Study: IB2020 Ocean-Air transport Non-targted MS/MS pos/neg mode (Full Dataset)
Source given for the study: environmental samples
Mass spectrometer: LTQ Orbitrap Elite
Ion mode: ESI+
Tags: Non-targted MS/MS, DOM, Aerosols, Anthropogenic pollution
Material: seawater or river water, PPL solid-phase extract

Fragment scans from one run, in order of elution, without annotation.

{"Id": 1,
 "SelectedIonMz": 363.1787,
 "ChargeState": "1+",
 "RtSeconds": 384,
 "mass": [107.085, 215.104, 229.119, 243.100, 243.136, 257.114, 257.151, 261.108, 271.095, 271.131, 271.167, 275.124, 285.109, 285.147, 289.101, 289.142, 299.162, 303.120, 303.155, 313.142, 317.136, 317.172, 319.154, 327.156, 331.117, 331.150, 345.131, 345.167],
 "ab": [28, 38, 37, 45, 47, 42, 43, 29, 44, 43, 39, 32, 34, 61, 28, 43, 61, 84, 71, 37, 35, 74, 30, 45, 55, 56, 40, 100]}

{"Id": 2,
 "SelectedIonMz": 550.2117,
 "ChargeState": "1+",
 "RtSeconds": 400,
 "mass": [105.070, 112.111, 122.096, 131.085, 146.910, 156.887, 157.101, 160.175, 163.076, 164.107, 182.116, 183.119, 184.073, 200.128, 230.164, 313.138, 414.160, 417.718, 490.191, 514.204, 518.157, 532.206, 532.361],
 "ab": [3, 4, 36, 3, 2, 2, 2, 2, 2, 6, 100, 4, 4, 4, 3, 2, 7, 2, 7, 2, 10, 3, 8]}

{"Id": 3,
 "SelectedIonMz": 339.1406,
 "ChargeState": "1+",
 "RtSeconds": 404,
 "mass": [107.084, 159.079, 173.095, 185.095, 201.089, 205.084, 215.105, 219.099, 229.084, 229.120, 233.115, 237.126, 243.137, 247.095, 251.142, 261.111, 261.147, 265.105, 279.140, 289.141, 293.156, 297.147, 307.154, 311.127, 311.162, 321.145, 321.176, 339.140],
 "ab": [2, 1, 2, 2, 2, 2, 1, 2, 1, 2, 2, 1, 2, 3, 2, 2, 2, 2, 3, 4, 2, 2, 2, 2, 3, 2, 2, 100]}

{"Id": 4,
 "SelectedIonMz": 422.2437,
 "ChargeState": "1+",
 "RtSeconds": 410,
 "mass": [354.240, 390.217, 391.220, 422.243],
 "ab": [4, 100, 12, 20]}

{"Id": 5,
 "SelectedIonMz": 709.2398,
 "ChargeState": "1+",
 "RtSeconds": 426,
 "mass": [156.100, 184.072, 491.119, 549.163, 550.169, 636.211, 650.211, 678.212, 709.236],
 "ab": [3, 3, 2, 12, 7, 4, 2, 3, 100]}

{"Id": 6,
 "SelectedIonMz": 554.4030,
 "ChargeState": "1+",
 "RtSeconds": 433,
 "mass": [59.025, 78.109, 90.882, 95.084, 104.106, 113.948, 121.100, 123.079, 155.137, 156.101, 167.149, 171.022, 184.072, 236.199, 238.177, 284.220, 294.203, 312.215, 324.251, 392.276, 444.340, 456.281, 462.353, 480.364, 500.367, 518.379, 536.390, 554.407],
 "ab": [3, 3, 3, 5, 5, 3, 3, 3, 3, 14, 3, 3, 14, 4, 6, 7, 5, 33, 3, 8, 10, 3, 11, 17, 7, 32, 48, 100]}

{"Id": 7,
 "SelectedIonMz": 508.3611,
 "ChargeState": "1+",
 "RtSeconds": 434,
 "mass": [507.337, 508.360],
 "ab": [10, 100]}

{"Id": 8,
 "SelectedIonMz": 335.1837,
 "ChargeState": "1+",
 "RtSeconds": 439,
 "mass": [177.089, 201.126, 215.105, 215.142, 219.101, 229.120, 233.115, 233.152, 243.100, 243.136, 247.095, 247.130, 257.116, 257.152, 261.113, 261.143, 271.130, 271.166, 275.123, 275.163, 285.146, 289.178, 299.162, 303.123, 303.157, 317.136, 317.173, 335.180],
 "ab": [1, 1, 2, 2, 1, 2, 1, 1, 2, 3, 2, 2, 2, 2, 1, 2, 1, 2, 3, 2, 3, 2, 2, 3, 25, 1, 4, 100]}

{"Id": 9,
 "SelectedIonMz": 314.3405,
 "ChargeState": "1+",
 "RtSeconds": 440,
 "mass": [254.100, 295.015, 296.131, 314.340],
 "ab": [3, 1, 1, 100]}

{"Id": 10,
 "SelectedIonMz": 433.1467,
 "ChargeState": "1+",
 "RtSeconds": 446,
 "mass": [81.070, 147.116, 149.095, 159.116, 163.111, 217.122, 237.002, 285.147, 303.013, 313.143, 313.179, 327.159, 335.036, 341.136, 341.173, 355.153, 355.189, 357.166, 359.183, 369.205, 373.130, 373.158, 383.183, 389.191, 401.115, 401.157, 401.196, 415.208],
 "ab": [33, 42, 36, 33, 33, 32, 57, 34, 41, 35, 31, 36, 100, 35, 47, 42, 45, 36, 32, 32, 50, 54, 37, 66, 92, 66, 50, 57]}

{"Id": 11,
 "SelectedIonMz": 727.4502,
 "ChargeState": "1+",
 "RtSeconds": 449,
 "mass": [79.010, 105.928, 117.130, 134.894, 135.042, 184.071, 189.127, 245.116, 397.356, 550.984, 709.438, 727.448],
 "ab": [4, 3, 3, 3, 3, 10, 4, 4, 4, 4, 17, 100]}

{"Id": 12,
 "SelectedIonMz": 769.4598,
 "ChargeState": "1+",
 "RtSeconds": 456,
 "mass": [73.056, 73.978, 89.931, 99.081, 125.877, 133.994, 147.080, 169.995, 184.072, 185.093, 261.723, 348.110, 377.305, 383.198, 452.769, 459.866, 691.418, 709.438, 769.460],
 "ab": [2, 3, 3, 3, 3, 3, 4, 2, 11, 3, 3, 3, 3, 3, 3, 3, 8, 45, 100]}
